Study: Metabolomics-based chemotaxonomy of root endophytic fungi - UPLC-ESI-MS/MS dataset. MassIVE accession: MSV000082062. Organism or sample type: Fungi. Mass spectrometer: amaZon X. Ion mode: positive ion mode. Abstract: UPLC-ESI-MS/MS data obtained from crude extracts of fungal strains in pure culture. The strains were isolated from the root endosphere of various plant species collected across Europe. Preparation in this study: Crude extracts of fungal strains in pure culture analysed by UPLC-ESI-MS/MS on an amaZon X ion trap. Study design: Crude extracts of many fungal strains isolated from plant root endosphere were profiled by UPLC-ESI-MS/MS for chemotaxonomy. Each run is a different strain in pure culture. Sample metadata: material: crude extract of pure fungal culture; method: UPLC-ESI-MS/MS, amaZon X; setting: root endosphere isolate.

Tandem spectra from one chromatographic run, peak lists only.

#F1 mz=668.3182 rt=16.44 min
587.3503: 999
586.3629: 688
538.1157: 302
666.3032: 261
599.2815: 247
419.1163: 245
411.0843: 238
624.3810: 211
535.1466: 196
503.1776: 193

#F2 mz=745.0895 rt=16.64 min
664.3826: 999
663.4695: 279
608.2796: 217
665.3218: 200
609.2717: 126
637.4265: 114
306.9278: 78
743.2725: 77
617.1160: 71
743.4633: 69

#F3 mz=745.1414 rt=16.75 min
664.3674: 999
637.4958: 348
675.3344: 269
743.3981: 229
462.8691: 228
464.1413: 222
728.6949: 217
638.2844: 216
463.1051: 215
308.9280: 211

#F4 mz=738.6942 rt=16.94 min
558.4095: 999
559.4201: 453
560.4446: 351
276.1688: 343
576.3630: 249
599.4606: 133
259.1291: 130
396.1735: 111
561.3760: 101
300.0674: 91

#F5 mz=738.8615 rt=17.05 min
558.4210: 999
576.4166: 499
559.4298: 417
276.0875: 402
560.4545: 298
259.1079: 228
277.1434: 194
577.4288: 132
300.1223: 111
396.1788: 99

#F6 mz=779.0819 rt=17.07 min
496.1203: 999
616.4738: 356
760.6342: 291
497.1257: 265
598.3947: 248
524.1165: 206
598.5602: 145
522.4059: 126
617.6296: 109
506.1204: 107

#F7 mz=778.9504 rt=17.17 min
496.1998: 999
598.4291: 370
616.3971: 236
617.4216: 201
599.4261: 162
761.5866: 152
463.1232: 135
497.1817: 108
525.1677: 85
506.1505: 83

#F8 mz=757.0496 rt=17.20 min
738.5443: 999
739.4675: 474
576.4628: 281
577.4723: 108
558.4706: 23
559.4138: 20

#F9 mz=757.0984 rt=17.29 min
738.5583: 999
739.4683: 439
576.4291: 293
577.3608: 107
558.5056: 52
577.5654: 32
740.5690: 30
737.9222: 23

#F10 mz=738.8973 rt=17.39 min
558.4036: 999
559.4158: 687
276.1356: 517
576.4406: 455
560.3846: 419
259.0839: 237
277.0516: 132
300.1661: 117
577.4509: 114
260.0619: 98

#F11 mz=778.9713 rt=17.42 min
598.4467: 999
496.1449: 579
616.4774: 471
497.2039: 393
463.1161: 360
760.0308: 358
362.1792: 333
760.6104: 322
376.0574: 262
529.3346: 251

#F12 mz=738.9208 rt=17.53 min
558.4703: 999
576.3060: 320
560.4611: 277
559.3363: 252
275.9605: 238
577.4462: 177
259.1025: 139
294.0646: 74
300.0698: 61
575.7687: 57

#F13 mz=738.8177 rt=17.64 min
558.4308: 999
559.5974: 487
576.4023: 469
560.4203: 421
559.3295: 381
259.1522: 316
276.0723: 316
577.3651: 181
390.1566: 102
341.2462: 91

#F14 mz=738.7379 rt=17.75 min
558.4776: 999
259.1273: 853
576.3917: 821
396.1234: 395
277.1914: 320
559.3672: 298
276.0741: 241
560.2748: 220
561.6038: 196
366.2719: 195
